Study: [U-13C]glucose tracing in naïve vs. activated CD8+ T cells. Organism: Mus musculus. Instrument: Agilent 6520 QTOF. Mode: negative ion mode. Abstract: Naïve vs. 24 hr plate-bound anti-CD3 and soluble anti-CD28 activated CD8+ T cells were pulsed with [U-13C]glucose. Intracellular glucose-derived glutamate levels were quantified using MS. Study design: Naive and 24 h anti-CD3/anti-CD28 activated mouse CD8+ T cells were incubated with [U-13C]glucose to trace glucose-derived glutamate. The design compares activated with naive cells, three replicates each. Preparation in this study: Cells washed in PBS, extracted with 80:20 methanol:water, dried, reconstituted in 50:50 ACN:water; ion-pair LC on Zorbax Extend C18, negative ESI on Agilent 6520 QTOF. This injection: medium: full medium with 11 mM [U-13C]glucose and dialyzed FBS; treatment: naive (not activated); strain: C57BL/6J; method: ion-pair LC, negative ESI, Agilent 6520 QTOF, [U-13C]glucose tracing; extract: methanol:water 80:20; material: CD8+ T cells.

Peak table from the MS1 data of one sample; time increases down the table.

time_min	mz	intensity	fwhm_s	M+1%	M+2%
3.55	243.001	1.4e3	2	-	-
3.55	153.003	1.1e3	3	-	-
3.56	114.997	2.6e3	4	-	-
3.56	114.994	3.0e3	7	-	-
3.56	319.007	2.6e3	34	-	-
3.56	281.009	2.0e3	4	-	-
3.56	453.019	1.7e3	6	-	-
3.56	315.008	1.6e3	4	-	-
3.56	429.013	1.6e3	3	-	-
3.56	311.008	1.5e3	2	-	-
3.56	191.008	1.5e3	5	-	-
3.56	271.012	1.4e3	9	-	-
3.56	159.048	1.2e3	1	-	-
3.56	187.095	1.2e3	6	-	-
3.56	595.032	1.1e3	9	-	-
3.57	419.017	2.2e3	24	-	-
3.57	170.992	1.9e3	3	-	-
3.57	237.001	1.8e3	3	-	-
3.57	411.013	1.8e3	12	-	-
3.57	425.016	1.5e3	10	-	-
3.57	439.016	1.5e3	8	-	-
3.57	192.997	2.7e3	13	-	-
3.57	351.009	2.4e3	26	-	-
3.57	227.969	1.8e3	13	-	-
3.57	483.027	1.8e3	8	-	-
3.57	353.012	1.7e3	6	20	-
3.57	313.010	1.6e3	3	-	-
3.57	479.017	1.4e3	1	-	-
3.57	239.001	1.4e3	11	-	-
3.57	293.004	1.4e3	9	-	-
3.57	547.032	1.2e3	4	-	-
3.57	136.892	1.1e3	19	-	-
3.57	567.028	1.1e3	3	-	-
3.57	295.018	2.2e3	1	-	-
3.57	165.013	2.1e3	5	-	-
3.57	545.027	1.6e3	25	-	-
3.57	581.011	1.4e3	11	-	-
3.57	143.033	1.3e3	9	-	-
3.58	231.002	1.8e3	2	-	-
3.58	255.007	1.7e3	7	-	-
3.58	427.023	1.6e3	21	-	-
3.58	527.029	1.5e3	33	-	-
3.58	248.990	3.2e3	3	-	-
3.58	247.003	2.0e3	22	-	-
3.58	465.024	2.0e3	10	-	-
3.58	363.017	2.0e3	3	-	-
3.58	451.020	1.9e3	21	-	-
3.58	467.019	1.6e3	9	27	-
3.58	493.023	1.5e3	10	-	-
3.58	523.020	1.2e3	2	-	-
3.59	187.047	2.7e3	11	-	-
3.59	351.013	2.2e3	32	-	-
3.59	525.027	1.3e3	9	-	-
3.59	287.006	2.4e3	24	-	-
3.59	409.021	1.5e3	2	-	-
3.59	186.995	1.3e3	2	-	-
3.59	503.022	1.3e3	8	-	-
3.59	573.032	1.2e3	4	-	-
3.59	401.018	2.1e3	22	-	-
3.59	343.010	2.0e3	6	-	-
3.59	168.995	1.7e3	8	-	-
3.59	283.012	1.6e3	4	-	-
3.59	409.012	1.6e3	4	-	-
3.59	559.033	1.5e3	20	-	-
3.59	243.001	1.2e3	3	-	-
3.60	359.007	2.4e3	44	-	-
3.60	327.005	2.1e3	12	-	-
3.60	363.022	2.0e3	2	-	-
3.60	233.008	1.5e3	2	-	-
3.60	533.025	1.4e3	13	-	-
3.60	101.022	1.4e3	2	-	-
3.60	171.044	1.2e3	3	-	-
3.60	587.029	1.1e3	10	-	-
3.60	193.001	1.9e3	5	-	-
3.60	389.014	1.8e3	10	-	-
3.60	385.009	1.8e3	4	-	-
3.61	235.004	2.3e3	8	-	-
3.61	413.019	2.0e3	11	-	-
3.61	439.021	1.7e3	4	-	-
3.61	223.002	1.9e3	5	-	-
3.61	315.006	1.8e3	1	-	-
3.61	483.019	1.4e3	2	-	-
3.61	395.021	1.8e3	3	-	-
3.61	377.017	1.7e3	9	-	-
3.61	293.182	1.7e3	7	-	-
3.62	345.016	1.9e3	3	-	-
3.62	489.020	1.7e3	8	-	-
3.62	271.007	1.3e3	4	-	-
3.62	473.019	1.8e3	21	-	-
3.62	447.021	1.7e3	12	-	-
3.62	497.023	1.5e3	2	-	-
3.62	515.025	1.4e3	4	-	-
3.62	535.025	1.4e3	18	-	-
3.62	135.007	1.2e3	3	-	-
3.63	134.962	3.1e3	7	-	-
3.63	295.018	2.3e3	1	-	-
3.63	329.009	2.0e3	9	-	-
3.63	225.004	1.9e3	6	-	-
3.63	485.019	1.4e3	17	-	-
3.63	551.034	1.4e3	13	-	-
3.63	293.008	1.2e3	3	-	-
3.63	142.997	1.1e3	3	-	-
3.63	557.029	1.1e3	5	-	-
3.63	589.032	1.1e3	6	-	-
3.63	429.018	1.8e3	17	-	-
3.63	411.017	1.7e3	5	-	-
3.63	170.994	1.6e3	3	-	-
3.63	365.019	1.6e3	2	-	-
3.63	293.003	1.6e3	4	-	-
3.63	537.026	1.5e3	9	-	-
3.63	134.895	2.5e3	20	-	-
3.63	405.017	2.2e3	29	-	-
3.63	361.013	2.0e3	3	-	-
3.63	375.014	1.8e3	3	-	-
3.63	161.044	1.8e3	17	-	-
3.63	101.013	1.6e3	2	-	-
3.63	501.024	1.6e3	9	-	-
3.63	549.023	1.3e3	7	-	-
3.63	175.005	1.3e3	6	-	-
3.63	211.002	1.3e3	2	-	-
3.64	187.042	2.8e3	9	-	-
3.64	144.041	2.6e3	21	-	-
3.64	223.007	2.0e3	5	-	-
3.64	443.021	1.5e3	14	-	-
3.64	553.028	1.2e3	20	-	-
3.64	333.013	2.2e3	14	-	-
3.64	265.004	2.1e3	6	-	-
3.64	379.013	1.7e3	2	-	-
3.64	311.015	1.7e3	5	-	-
3.64	577.034	1.5e3	36	-	-
3.64	515.023	1.3e3	2	-	-
3.64	135.003	1.1e3	2	-	-
3.65	185.008	3.1e3	26	-	-
3.65	235.006	2.6e3	3	-	-
3.65	230.055	2.2e3	13	-	-
3.65	417.012	2.1e3	3	-	-
3.65	363.021	2.0e3	24	-	-
3.65	397.017	1.8e3	5	-	-
3.65	133.008	1.7e3	24	-	-
3.65	311.011	1.6e3	6	-	-
3.65	191.011	1.5e3	8	-	-
3.65	116.003	1.5e3	3	-	-
3.65	507.024	1.4e3	16	26	-
3.65	116.927	1.4e3	42	-	-
3.65	215.003	1.4e3	7	-	-
3.65	541.030	1.3e3	19	-	-
3.65	587.032	1.2e3	7	-	-
3.65	199.020	1.1e3	2	-	-
3.65	245.000	3.0e3	2	-	-
3.65	367.012	2.2e3	16	-	-
3.65	445.021	2.0e3	14	-	-
3.65	353.012	1.9e3	18	-	-
3.65	467.021	1.9e3	4	-	-
3.65	465.025	1.8e3	10	-	-
3.65	415.021	1.8e3	20	-	-
3.65	175.010	1.3e3	2	-	-
3.65	197.003	1.1e3	1	-	-
3.65	317.011	3.1e3	32	-	-
3.65	335.006	2.2e3	19	-	-
3.65	253.001	1.9e3	10	-	-
3.65	393.018	1.9e3	2	-	-
3.65	421.022	1.5e3	2	-	-
3.65	565.034	1.3e3	20	-	-
3.65	173.025	1.3e3	3	-	-
3.65	583.031	1.2e3	24	-	-
3.65	226.011	1.1e3	6	-	-
3.66	114.998	2.9e3	7	-	-
3.66	331.013	2.3e3	26	-	-
3.66	387.022	1.8e3	2	-	-
3.66	523.025	1.6e3	18	-	-
3.66	499.026	1.5e3	1	-	-
3.66	543.028	1.3e3	16	-	-
3.66	587.037	1.1e3	4	-	-
3.66	409.017	1.8e3	7	-	-
3.66	487.019	1.7e3	2	-	-
3.66	263.011	1.6e3	4	-	-
3.66	275.006	1.5e3	2	-	-
3.66	561.031	1.3e3	7	-	-
3.66	135.006	1.2e3	1	-	-
3.67	299.017	2.8e3	14	-	-
3.67	383.016	2.4e3	18	-	-
3.67	303.007	2.1e3	17	-	-
3.67	343.014	1.9e3	6	-	-
3.67	495.028	1.8e3	31	22	-
3.67	435.016	1.8e3	31	-	-
3.67	131.032	1.7e3	14	-	-
3.67	213.002	1.5e3	14	-	-
3.67	501.028	1.4e3	28	-	-
3.67	165.013	1.4e3	8	-	-
3.67	167.017	1.1e3	8	-	-
3.67	463.025	2.0e3	20	-	-
3.67	513.025	1.9e3	32	-	-
3.67	269.002	2.6e3	10	-	-
3.67	182.995	1.9e3	6	-	-
3.67	393.015	1.8e3	24	-	-
3.67	251.010	1.8e3	2	-	-
3.67	505.025	1.7e3	19	-	-
3.67	459.024	1.6e3	21	-	-
3.67	421.017	1.6e3	6	-	-
3.67	429.022	1.6e3	3	-	-
3.67	403.016	1.6e3	3	-	-
3.67	475.023	1.5e3	11	-	-
3.67	461.020	1.5e3	25	-	-
3.67	215.006	1.4e3	1	-	-
3.67	101.023	1.3e3	2	-	-
3.67	491.020	1.3e3	2	-	-
3.67	201.001	1.3e3	5	-	-
3.67	261.011	1.3e3	2	-	-
3.67	605.033	1.1e3	33	-	-
3.68	337.014	2.2e3	17	17	-
3.68	305.013	2.1e3	16	-	-
3.68	357.012	2.0e3	3	-	-
3.68	465.019	1.9e3	6	-	-
3.68	385.013	1.7e3	10	-	-
3.68	539.029	1.2e3	8	-	-
3.68	219.001	2.2e3	12	-	-
3.68	307.007	2.1e3	3	-	-
3.68	469.022	2.0e3	35	22	-
3.68	383.019	1.9e3	14	-	-
3.68	397.016	1.6e3	1	-	-
3.68	283.009	1.5e3	8	-	-
3.68	239.006	1.5e3	2	-	-
3.68	293.009	1.2e3	2	-	-
3.69	281.013	2.3e3	6	-	-
3.69	345.013	2.0e3	7	-	-
3.69	379.009	2.0e3	1	-	-
3.69	159.043	1.9e3	4	-	-
3.69	100.999	1.3e3	1	-	-
3.69	117.011	3.5e3	2	-	-
3.69	373.012	2.7e3	29	-	-
3.69	295.024	2.4e3	6	-	-
3.69	237.004	2.2e3	10	-	-
3.69	181.001	2.0e3	5	-	-
3.69	395.017	1.9e3	16	-	-
3.69	365.013	1.7e3	4	-	-
3.69	389.013	1.6e3	10	-	-
3.69	221.002	1.5e3	15	-	-
3.69	467.015	1.5e3	3	-	-
3.69	116.004	1.3e3	19	-	-
3.69	153.869	1.1e3	21	-	-
3.70	248.999	3.3e3	5	-	-
3.70	172.043	2.7e3	23	-	-
3.70	413.023	2.1e3	12	-	-
3.70	361.013	2.1e3	3	-	-
3.70	193.001	1.6e3	7	-	-
3.70	497.025	1.4e3	33	-	-
3.70	89.005	3.2e3	29	-	-
3.70	162.998	2.7e3	17	-	-
3.70	381.018	2.6e3	29	-	-
3.70	333.013	1.9e3	6	-	-
3.70	445.025	1.9e3	5	-	-
3.70	441.019	1.8e3	16	-	-
3.70	457.020	1.8e3	35	-	-
3.70	499.024	1.7e3	13	-	-
3.70	595.030	1.2e3	9	-	-
3.70	323.015	2.6e3	7	-	-
3.70	399.017	2.4e3	34	-	-
3.70	397.019	2.0e3	11	-	-
3.70	453.019	1.7e3	14	-	-
3.70	551.028	1.4e3	5	30	-
3.70	170.997	1.4e3	12	-	-
3.71	159.046	2.3e3	2	-	-
3.71	225.004	1.8e3	18	-	-
3.71	425.020	1.6e3	25	-	-
3.71	491.025	1.6e3	22	-	-
3.71	258.083	1.3e3	8	-	-
3.71	247.056	1.2e3	4	-	-
3.71	379.011	1.7e3	4	-	-
3.71	315.007	1.5e3	4	-	-
3.71	271.009	1.4e3	5	-	-
3.71	547.029	1.3e3	8	-	-
3.72	449.018	2.1e3	21	-	-
3.72	265.002	1.8e3	2	-	-
3.72	313.017	1.6e3	5	-	-
3.72	281.016	1.8e3	3	-	-
3.72	411.018	1.7e3	10	-	-
3.72	237.006	1.6e3	10	-	-
3.72	543.029	1.3e3	7	-	-
3.72	173.027	1.2e3	4	-	-
3.72	403.016	1.7e3	21	-	-
3.72	511.027	1.5e3	30	-	-
3.72	529.026	1.4e3	16	-	-
3.72	234.061	1.2e3	13	-	-
3.73	481.017	2.0e3	40	-	-
3.73	203.051	1.9e3	11	-	-
3.73	485.024	1.3e3	10	-	-
3.73	557.034	1.2e3	1	-	-
3.73	235.007	2.5e3	3	-	-
3.73	387.019	1.9e3	23	-	-
3.73	375.014	1.7e3	8	-	-
3.73	265.006	1.5e3	2	-	-
3.73	134.054	1.4e3	11	-	-
3.73	561.034	1.1e3	7	-	-
3.74	419.024	1.9e3	2	-	-
3.74	303.009	1.8e3	2	-	-
3.74	253.003	1.8e3	5	-	-
3.74	182.998	1.6e3	1	-	-
3.74	533.031	1.3e3	17	-	-
3.74	457.025	1.3e3	2	-	-
3.74	537.027	1.3e3	6	-	-
3.74	431.016	2.6e3	24	-	-
3.74	391.009	2.1e3	6	-	-
3.74	479.024	1.6e3	25	-	-
3.74	325.010	1.6e3	1	-	-
3.74	473.017	1.6e3	2	-	-
3.74	263.010	1.6e3	4	-	-
3.74	525.027	1.3e3	8	-	-
3.74	168.999	1.2e3	6	-	-
3.74	140.996	1.1e3	7	-	-
3.74	307.008	2.0e3	22	-	-
3.74	241.007	1.9e3	2	-	-
3.74	477.027	1.6e3	29	-	-
3.74	489.025	1.6e3	8	-	-
3.74	293.004	1.1e3	3	-	-
3.75	361.010	2.0e3	19	-	-
3.75	513.031	1.5e3	3	-	-
3.75	255.009	1.5e3	3	-	-
3.75	529.028	1.4e3	7	-	-
3.75	545.032	1.4e3	4	-	-
3.75	569.031	1.3e3	11	-	-
3.75	275.094	1.3e3	3	-	-
3.75	599.028	1.1e3	11	-	-
3.75	561.026	1.1e3	3	-	-
3.75	433.020	1.7e3	12	-	-
3.75	395.022	1.6e3	2	-	-
3.75	467.020	1.5e3	9	-	-
3.76	203.001	2.4e3	13	-	-
3.76	265.005	1.6e3	11	-	-
3.76	509.029	1.5e3	20	-	-
3.76	507.030	1.4e3	3	-	-
3.76	168.994	1.3e3	5	-	-
3.76	175.058	1.2e3	12	-	-
3.76	218.105	2.8e3	9	-	-
3.76	381.017	2.3e3	2	-	-
3.76	379.015	1.7e3	2	-	-
3.76	415.023	1.6e3	9	-	-
3.76	483.025	1.5e3	19	-	-
3.76	327.012	1.4e3	3	-	-
3.76	627.035	1.1e3	18	-	-
3.76	325.005	1.7e3	2	-	-
3.76	581.011	1.5e3	18	-	-
3.77	114.996	3.6e3	23	-	-
3.77	349.015	2.8e3	40	-	-
3.77	210.995	2.0e3	11	-	-
3.77	591.035	1.2e3	22	-	-
3.77	555.031	1.3e3	15	-	-
3.77	221.000	1.2e3	3	-	-
3.77	535.033	1.2e3	4	-	-
3.77	553.027	1.2e3	1	-	-
3.77	613.033	1.1e3	32	-	-
3.78	153.003	3.4e3	16	-	-
3.78	283.014	1.3e3	2	-	-
3.78	559.034	1.1e3	3	-	-
3.78	277.005	2.1e3	7	-	-
3.78	333.018	1.6e3	5	-	-
3.78	493.026	1.4e3	11	-	-
3.78	569.025	1.2e3	1	-	-
3.78	69.999	2.4e3	16	-	-
3.78	389.018	1.4e3	9	-	-
3.79	473.022	1.6e3	13	-	-
3.79	471.027	1.4e3	4	-	-
3.79	525.035	1.2e3	2	-	-
3.79	311.021	2.4e3	7	-	-
3.80	421.020	1.6e3	24	-	-
3.80	315.012	1.5e3	2	-	-
3.80	365.015	1.4e3	8	-	-
3.80	257.007	1.3e3	5	-	-
3.80	475.022	1.6e3	4	-	-
3.80	309.115	1.1e3	4	-	-
3.80	631.015	1.1e3	7	27	-
3.80	367.010	2.4e3	6	-	-
3.80	251.007	1.3e3	3	-	-
3.80	545.026	1.3e3	1	-	-
3.80	539.029	1.1e3	7	-	-
3.80	182.999	1.1e3	2	-	-
3.81	313.172	2.6e3	3	20	-
3.81	455.020	1.9e3	7	-	-
3.81	563.028	1.5e3	27	-	-
3.81	181.000	1.5e3	2	-	-
3.81	507.023	1.4e3	5	-	-
3.81	623.038	1.1e3	20	-	-
3.81	379.011	1.8e3	13	-	-
3.81	453.024	1.3e3	5	-	-
3.81	293.010	1.2e3	4	-	-
3.81	589.031	1.1e3	12	-	-
3.82	145.002	3.6e3	3	-	-
3.82	327.188	2.7e3	4	-	-
3.82	465.025	1.5e3	18	-	-
3.82	377.014	1.4e3	3	-	-
3.82	537.027	1.3e3	7	-	-
3.82	409.014	1.5e3	1	-	-
3.82	273.014	1.5e3	1	-	-
3.82	553.031	1.2e3	13	-	-
3.82	117.008	3.4e3	7	-	-
3.82	308.119	2.1e3	10	-	-
3.82	203.047	1.4e3	2	-	-
3.82	525.025	1.3e3	4	-	-
3.82	263.012	1.2e3	4	-	-
3.83	395.016	1.8e3	5	-	-
3.83	289.010	1.6e3	2	-	-
